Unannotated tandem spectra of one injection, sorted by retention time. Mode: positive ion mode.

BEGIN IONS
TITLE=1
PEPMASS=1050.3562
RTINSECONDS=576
88.1133 345
184.0708 73
795.6586 98
928.4157 35
937.5790 99
985.5147 36
990.4790 37
1050.3561 999
END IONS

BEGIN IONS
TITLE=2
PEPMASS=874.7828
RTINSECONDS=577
60.0857 7
74.0988 17
88.1167 6
100.1131 11
101.1069 7
102.1285 166
184.0719 47
185.0730 7
547.4767 10
573.4831 8
575.4997 30
577.5076 21
579.5267 10
601.5081 14
601.5267 16
603.4948 9
618.5200 14
723.6464 7
759.5522 10
759.5770 11
786.6019 36
787.5404 9
787.5997 209
787.6647 20
787.6956 6
857.6614 9
857.7090 9
874.7698 999
END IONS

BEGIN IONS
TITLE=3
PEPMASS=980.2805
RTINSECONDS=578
147.0638 6
207.0387 5
221.0840 31
281.0471 77
291.2245 11
295.0964 14
341.0145 37
355.0677 76
369.1175 9
415.0457 15
429.0861 106
503.1069 92
651.1316 6
655.4993 16
821.6469 21
895.7339 8
897.6809 7
898.6760 21
898.7091 22
963.2237 11
963.2579 27
963.7278 133
963.8318 9
980.2744 999
END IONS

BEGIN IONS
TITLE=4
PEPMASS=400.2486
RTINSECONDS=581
74.0994 23
88.1133 999
121.0650 37
271.1505 118
321.2202 16
365.2881 17
383.2371 79
383.2817 75
400.2460 317
END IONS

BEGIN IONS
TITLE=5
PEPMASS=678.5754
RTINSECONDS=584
88.1120 17
102.1234 12
139.1130 19
147.1153 33
161.1344 12
184.0697 16
189.1641 31
215.1916 26
243.2203 18
257.2315 41
275.2131 13
287.2686 20
293.2073 27
293.2164 50
367.3394 23
369.3527 999
580.5401 95
591.4559 19
660.6705 10
661.5485 76
661.5668 94
661.6358 30
661.6725 81
END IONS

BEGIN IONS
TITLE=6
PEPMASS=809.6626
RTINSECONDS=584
59.0628 12
184.0734 27
507.4481 5
545.4545 6
549.4894 5
567.4384 7
626.5248 6
626.5905 7
750.5272 7
750.5793 13
809.6620 999
END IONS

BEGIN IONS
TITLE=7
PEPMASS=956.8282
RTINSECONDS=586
88.1131 53
609.4868 6
610.4977 8
611.4871 9
619.5641 12
623.5127 6
635.5016 8
637.5259 7
657.5313 7
657.5509 7
659.5006 7
659.5699 6
745.5981 8
794.7975 7
798.6677 15
855.6962 13
873.6739 10
873.7047 9
874.6981 167
879.7476 16
896.6136 14
898.6851 17
898.7545 6
921.7686 12
921.8011 15
939.7320 8
939.7642 16
956.8159 999
END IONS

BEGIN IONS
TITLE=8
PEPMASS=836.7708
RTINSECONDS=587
88.0771 6
88.1136 317
523.4719 26
549.4846 61
551.5021 41
563.4649 10
575.4955 9
577.5186 150
579.5280 6
605.5483 30
819.7003 22
836.7625 999
END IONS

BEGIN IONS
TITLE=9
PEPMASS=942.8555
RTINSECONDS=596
88.1135 999
89.1168 188
116.1440 781
855.6978 39
925.7609 64
END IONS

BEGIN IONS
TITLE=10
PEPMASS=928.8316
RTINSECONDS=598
74.0988 27
88.1134 13
100.1128 6
101.1089 8
102.1288 200
603.5422 10
648.6249 6
817.4982 5
863.5876 6
911.6913 6
911.7224 15
928.8217 999
END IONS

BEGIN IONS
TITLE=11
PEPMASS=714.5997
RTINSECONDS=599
69.0720 10
119.0873 10
121.0979 18
135.1154 28
147.1175 19
149.1339 30
161.1333 29
175.1484 30
179.1767 12
201.1606 16
219.2055 26
229.1933 21
233.2236 30
243.2101 20
247.2426 14
259.2444 12
273.2634 20
285.2630 18
287.2757 29
313.2771 11
367.3375 115
368.3451 35
369.3526 999
385.3461 103
569.5199 33
714.5982 477
END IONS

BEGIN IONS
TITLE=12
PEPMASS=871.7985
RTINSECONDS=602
243.2098 65
261.2212 110
262.2241 52
313.2737 90
314.2764 47
337.2735 65
338.2773 42
524.4616 34
549.4869 124
550.4904 205
571.4709 108
572.4741 213
573.4862 412
574.4890 698
575.5015 637
576.5040 999
577.5182 112
578.5211 212
597.4861 447
598.4891 856
599.5021 111
600.5046 254
601.5170 33
602.5206 81
626.5212 51
836.7192 150
854.7277 942
868.9595 40
END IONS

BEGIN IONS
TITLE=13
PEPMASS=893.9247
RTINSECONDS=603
88.1133 481
89.1161 139
116.1436 999
117.1018 25
117.1463 173
549.4980 24
576.3470 39
576.4993 43
577.5227 41
578.5168 126
579.5161 26
594.5127 47
604.5382 68
605.5421 129
606.5458 121
619.5288 26
620.5294 68
806.5681 89
828.6653 136
846.6680 28
858.7130 181
876.7131 47
876.7462 31
876.7730 62
876.8081 53
END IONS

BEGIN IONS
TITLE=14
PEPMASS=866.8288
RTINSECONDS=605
88.1136 999
89.1177 201
102.1295 201
198.0882 39
547.4650 43
549.4885 699
551.5010 145
552.5059 320
553.5065 211
577.5125 238
578.5195 182
579.5256 386
580.5392 99
581.5336 44
586.6014 44
593.5068 111
607.5533 89
621.5592 51
849.6805 133
849.6998 53
849.8348 40
END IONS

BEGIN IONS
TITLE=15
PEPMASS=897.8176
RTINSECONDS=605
203.1802 47
269.2267 54
287.2372 81
288.2397 49
313.2718 67
337.2740 64
339.2906 48
549.4860 64
550.4885 112
574.4879 85
575.5023 639
576.5056 999
597.4871 208
598.4899 424
599.5021 281
600.5056 576
601.5187 210
602.5214 406
603.5331 53
604.5369 93
623.5021 150
624.5058 374
625.5178 79
626.5211 187
652.5356 41
862.7349 94
880.7435 874
894.8868 45
END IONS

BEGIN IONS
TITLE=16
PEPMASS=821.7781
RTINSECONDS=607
211.2054 18
239.2375 16
263.2370 39
264.2408 20
285.2429 17
313.2748 23
314.2764 13
519.4399 53
520.4428 83
521.4564 239
522.4592 413
523.4717 615
524.4745 951
547.4719 589
548.4743 999
549.4870 159
550.4912 324
551.5020 21
552.5053 41
575.5029 436
576.5059 914
577.5182 67
578.5212 155
603.5338 65
604.5375 200
786.7056 19
804.7119 73
819.1060 19
END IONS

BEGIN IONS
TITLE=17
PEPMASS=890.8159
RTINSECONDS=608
88.1132 194
575.5018 26
577.5182 148
579.5333 139
589.4790 5
591.4926 5
603.5340 35
605.5510 14
617.5156 11
873.7507 60
890.8086 999
END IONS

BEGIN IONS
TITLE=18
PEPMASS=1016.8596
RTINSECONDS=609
88.1119 66
162.0968 14
162.1274 14
184.0702 25
549.4853 27
550.4804 14
550.5071 32
574.5015 23
577.5129 27
601.5240 22
602.5307 22
701.4753 12
852.7071 59
852.7360 7
878.7374 27
929.7659 7
955.6953 28
956.6766 40
956.7240 118
956.7448 56
957.6870 49
963.6880 14
981.8840 7
999.6901 317
1000.0126 21
1013.5652 29
1016.8605 999
END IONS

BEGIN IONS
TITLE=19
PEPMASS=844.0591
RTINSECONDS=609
184.0696 497
545.4747 713
546.5482 999
601.5104 299
END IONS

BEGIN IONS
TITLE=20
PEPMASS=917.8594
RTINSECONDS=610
88.1131 886
89.1167 97
573.4840 64
575.5010 87
577.5148 63
599.4983 69
601.5150 81
602.5280 29
603.5353 94
604.5373 213
605.5495 451
606.5510 999
615.4985 36
616.4936 40
618.5136 39
855.7326 36
900.7668 264
END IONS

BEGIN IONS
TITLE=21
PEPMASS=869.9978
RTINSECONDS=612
88.1121 335
89.1174 48
184.0751 727
265.2757 582
266.2697 416
572.5875 672
575.5002 490
596.4672 499
782.5530 999
782.5637 785
782.5886 428
852.8109 596
853.7202 447
853.7571 447
END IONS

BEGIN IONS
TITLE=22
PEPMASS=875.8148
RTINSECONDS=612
261.2215 27
262.2238 38
263.2320 45
264.2396 27
265.2457 21
313.2723 19
314.2782 27
340.2908 20
573.4868 38
574.4904 190
575.4956 455
576.5023 775
577.5101 999
578.5135 923
579.5237 348
580.5270 261
599.5012 70
600.5052 402
601.5092 639
602.5142 802
603.5244 125
604.5287 124
840.7386 118
857.7501 23
858.7537 837
END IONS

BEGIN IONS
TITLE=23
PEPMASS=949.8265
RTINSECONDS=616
265.2519 24
293.2251 30
311.2365 52
312.2389 26
313.2585 26
339.2884 53
340.2933 32
600.5018 19
601.5157 138
602.5182 258
603.5331 585
604.5362 999
625.5170 39
626.5209 78
627.5312 64
628.5361 124
647.5037 20
648.5044 44
649.5170 201
650.5201 463
651.5345 38
652.5353 85
675.5356 20
676.5349 44
914.7616 24
932.7745 363
END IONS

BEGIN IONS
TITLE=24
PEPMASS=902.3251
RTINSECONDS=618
287.2408 19
288.2349 23
289.2462 28
577.5190 33
578.5201 165
579.5268 262
580.5262 244
581.5311 82
596.8652 26
597.8606 625
598.8522 20
598.8760 21
600.5037 40
601.5110 137
602.5198 212
603.5232 178
604.5350 114
605.5464 63
613.8912 304
614.8946 31
626.5125 44
627.5237 74
628.5309 104
629.5209 38
884.7687 88
884.8616 23
885.7747 142
902.3191 999
END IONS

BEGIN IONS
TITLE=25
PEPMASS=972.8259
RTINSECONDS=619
74.0978 6
88.1120 16
102.1294 11
116.1060 5
116.1434 407
267.2670 17
341.2981 9
575.4958 10
577.5122 8
599.4962 69
601.5264 7
604.5308 6
625.5115 7
627.5330 34
651.5291 10
673.5318 40
675.5574 103
677.5704 37
847.5570 16
854.7084 6
885.7344 12
907.6298 8
937.6935 7
937.9981 9
955.6880 7
955.7690 6
955.7997 22
972.8378 999
END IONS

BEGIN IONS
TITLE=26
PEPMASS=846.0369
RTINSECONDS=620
184.0768 48
547.4779 165
549.4832 528
551.5153 166
573.4899 443
575.4974 338
758.5481 49
758.5739 999
759.5870 291
827.6966 51
END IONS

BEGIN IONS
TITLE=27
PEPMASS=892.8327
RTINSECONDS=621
60.0630 5
60.0863 5
74.1002 10
88.1128 150
265.2572 6
323.1177 6
552.5134 8
577.5177 29
579.5261 11
579.5448 13
601.5257 6
605.5618 12
827.6582 59
857.6973 10
857.7155 21
857.7461 9
875.8426 11
875.8668 5
892.8262 999
END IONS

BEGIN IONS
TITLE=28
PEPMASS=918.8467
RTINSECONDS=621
88.1135 249
605.5492 12
612.8818 66
613.8895 999
614.8940 767
615.8954 37
918.8427 812
END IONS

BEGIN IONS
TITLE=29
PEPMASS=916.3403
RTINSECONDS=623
610.8701 99
611.8749 765
612.8817 714
613.8876 345
614.8926 42
913.3971 10
916.3333 999
END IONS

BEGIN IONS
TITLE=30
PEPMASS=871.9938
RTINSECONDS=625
184.0798 86
509.4557 143
549.4861 186
550.4876 112
551.5012 37
572.4524 114
572.4861 38
572.5588 228
572.5824 114
573.4835 57
574.4905 456
574.5994 57
575.4720 38
575.4957 285
575.5203 114
597.4713 271
598.4980 310
598.5930 78
599.5004 78
599.5140 311
600.5024 427
600.6143 253
784.5770 999
788.6042 134
854.7507 324
854.8303 371
END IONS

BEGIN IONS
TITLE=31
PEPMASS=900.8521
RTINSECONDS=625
135.1173 11
245.2272 26
247.2426 13
261.2224 15
263.2374 84
265.2530 52
289.2532 24
319.2641 19
337.2742 29
339.2901 74
341.3061 20
527.4796 12
573.4874 14
575.5035 98
577.5182 223
599.5015 469
601.5163 999
603.1286 16
603.5314 977
605.5449 141
617.5315 12
627.5331 290
629.5507 20
865.7649 112
883.7719 761
897.9164 42
END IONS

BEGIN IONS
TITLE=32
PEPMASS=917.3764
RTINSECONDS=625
611.8793 131
612.8846 999
613.8919 688
614.8956 83
END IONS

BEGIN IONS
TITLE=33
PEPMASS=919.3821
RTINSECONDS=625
612.8837 48
613.8912 569
614.8945 999
615.8975 69
END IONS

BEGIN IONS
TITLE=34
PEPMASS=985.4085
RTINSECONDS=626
60.0856 11
88.1137 121
100.1139 6
101.1065 6
102.1289 333
103.1333 34
894.8774 16
967.9268 10
982.8168 12
985.4104 999
END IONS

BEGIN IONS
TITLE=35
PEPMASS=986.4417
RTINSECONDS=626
88.1138 999
89.1164 51
102.1286 653
103.1323 83
116.1449 154
END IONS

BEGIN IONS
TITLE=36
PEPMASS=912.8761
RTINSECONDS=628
203.1792 51
264.2680 109
269.2260 50
287.2375 94
327.2895 36
339.2905 40
565.5156 154
589.5189 53
591.5311 999
593.5473 47
599.5016 78
603.5296 24
611.5023 70
612.6117 27
613.5181 222
614.6205 129
615.5342 97
625.5170 212
627.5314 71
628.5980 36
630.6190 153
632.6321 149
639.5376 61
830.7330 39
894.8586 915
895.7709 280
905.7606 26
END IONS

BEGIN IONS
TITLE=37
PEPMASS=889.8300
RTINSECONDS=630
263.2371 29
575.5016 70
576.5057 127
577.5187 28
578.5194 45
587.5020 37
588.5049 89
589.5188 532
590.5220 999
591.5344 431
592.5367 857
601.5183 379
602.5221 834
603.5347 108
604.5358 257
615.5333 79
616.5377 185
618.5548 22
854.7711 34
872.7748 226
END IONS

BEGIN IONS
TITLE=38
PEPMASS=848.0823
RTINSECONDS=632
548.4849 118
548.5709 39
549.4813 275
550.4869 334
551.4854 197
551.5186 79
574.4946 201
575.5031 999
575.5265 121
577.5118 322
760.5725 46
END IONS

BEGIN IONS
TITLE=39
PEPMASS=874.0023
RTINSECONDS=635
184.0765 121
551.5001 80
552.5056 206
573.4583 58
573.4940 148
574.4688 117
574.4947 206
574.5778 198
575.5028 999
576.5044 920
576.5469 58
576.6097 185
577.5063 277
578.5159 115
578.5339 109
599.5082 457
600.5038 885
600.6060 95
601.5208 275
602.4939 52
602.5185 209
603.5357 72
604.5292 48
758.5735 165
786.5777 127
786.6050 178
856.7345 670
856.8470 152
END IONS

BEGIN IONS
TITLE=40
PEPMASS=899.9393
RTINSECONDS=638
552.4940 66
575.5038 100
577.5109 123
577.5260 184
578.5173 330
578.5369 106
599.4967 464
600.4709 51
600.5054 567
600.5952 108
600.6165 199
601.5180 376
602.5250 999
602.6088 120
603.5498 131
604.5355 109
625.5039 52
626.5195 151
784.5534 78
784.5804 166
812.6110 454
812.6379 106
864.7621 164
882.7464 653
882.7736 173
882.8252 83
882.8608 62
882.8932 62
END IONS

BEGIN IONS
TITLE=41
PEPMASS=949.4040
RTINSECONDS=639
88.1099 5
102.1268 18
577.5134 7
611.8804 9
612.8831 142
613.8701 20
613.8912 55
643.9362 14
643.9656 5
644.9409 255
645.9461 141
646.9572 16
907.7587 11
949.4033 999
END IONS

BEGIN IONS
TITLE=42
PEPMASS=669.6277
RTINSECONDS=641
135.1173 15
136.1199 13
147.1162 22
148.1196 17
149.1292 12
161.1314 24
162.1360 20
175.1477 13
176.1509 15
216.1819 11
234.2276 12
235.2349 10
243.2101 12
244.2132 18
245.2184 12
258.2305 10
259.2372 12
260.2443 14
288.2773 13
369.3513 228
370.3542 808
371.3579 999
372.3612 465
652.5939 13
669.6256 733
END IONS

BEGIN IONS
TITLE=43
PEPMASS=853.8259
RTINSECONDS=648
239.2359 16
496.4464 12
551.4996 344
552.5027 627
553.5010 19
554.5120 11
566.5156 12
578.5243 17
579.5334 489
580.5355 999
608.5681 45
636.5900 14
851.0656 17
END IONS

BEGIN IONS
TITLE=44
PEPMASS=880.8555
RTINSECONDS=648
551.5004 217
577.5167 201
578.5206 594
579.5256 801
580.5354 614
581.5395 653
605.5490 174
606.5515 608
607.5585 999
608.5720 15
609.5712 17
635.5923 16
863.7990 27
878.0073 17
END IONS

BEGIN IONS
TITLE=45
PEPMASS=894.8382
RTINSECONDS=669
369.3561 5
495.4248 5
523.4683 16
551.5035 18
565.5126 8
579.5326 159
592.5529 8
593.5503 66
594.5686 14
595.5558 8
595.5836 6
597.4976 8
605.6068 6
606.5447 7
607.5657 323
621.5767 54
623.5705 13
635.6031 11
649.5988 29
677.6384 10
807.5646 21
829.6442 14
829.6827 5
859.7134 22
877.7178 13
877.8442 5
894.8413 999
END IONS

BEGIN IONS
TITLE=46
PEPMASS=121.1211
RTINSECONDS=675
53.0054 57
60.0454 23
61.0682 999
61.0911 15
79.0804 35
103.1128 115
121.1234 310
END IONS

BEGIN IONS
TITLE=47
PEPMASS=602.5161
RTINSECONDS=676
88.1145 522
133.0914 27
416.2577 38
602.5134 999
END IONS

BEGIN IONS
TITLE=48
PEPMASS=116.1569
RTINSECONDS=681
58.0684 158
60.0840 10
72.0829 124
74.0984 999
86.0970 13
88.1131 24
END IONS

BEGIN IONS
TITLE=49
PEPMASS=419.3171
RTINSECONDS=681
57.0723 35
57.0788 27
71.0877 118
74.1044 38
85.1021 131
88.1135 71
88.1226 14
89.0599 21
89.1142 27
102.1296 22
127.1461 127
149.0231 707
154.9598 9
167.0320 88
197.0108 10
275.1656 201
293.1595 37
293.1739 116
336.1973 53
341.2861 54
359.1707 14
383.3303 43
384.3188 228
402.2539 58
402.3472 190
419.3163 999
END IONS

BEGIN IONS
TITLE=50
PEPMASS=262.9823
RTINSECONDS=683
82.9983 113
86.0959 32
88.1131 82
98.9775 82
101.0096 101
101.0178 25
101.9515 92
102.9663 40
104.9932 378
121.0684 22
132.1393 272
142.0435 24
142.9735 45
143.0184 122
143.0368 64
143.0560 179
160.9501 33
161.9800 44
162.0049 117
162.0183 44
179.0924 27
180.9767 97
203.0795 130
203.1098 117
218.1996 66
221.1002 43
245.1868 31
262.9806 999
END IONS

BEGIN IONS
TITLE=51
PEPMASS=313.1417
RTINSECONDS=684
65.0429 25
88.1141 30
91.0557 769
105.0305 37
121.0287 20
123.0934 16
129.0677 16
149.0229 999
170.0452 31
170.1184 22
184.1026 23
187.0320 17
205.0861 270
212.1181 15
212.1322 22
239.0715 53
252.9476 22
253.0346 14
253.0908 19
269.0359 54
271.1989 18
271.9408 56
278.2253 20
295.2281 15
296.1842 28
296.2269 21
296.2430 19
313.1427 474
END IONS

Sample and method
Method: positive mode
Run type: pooled QC
Data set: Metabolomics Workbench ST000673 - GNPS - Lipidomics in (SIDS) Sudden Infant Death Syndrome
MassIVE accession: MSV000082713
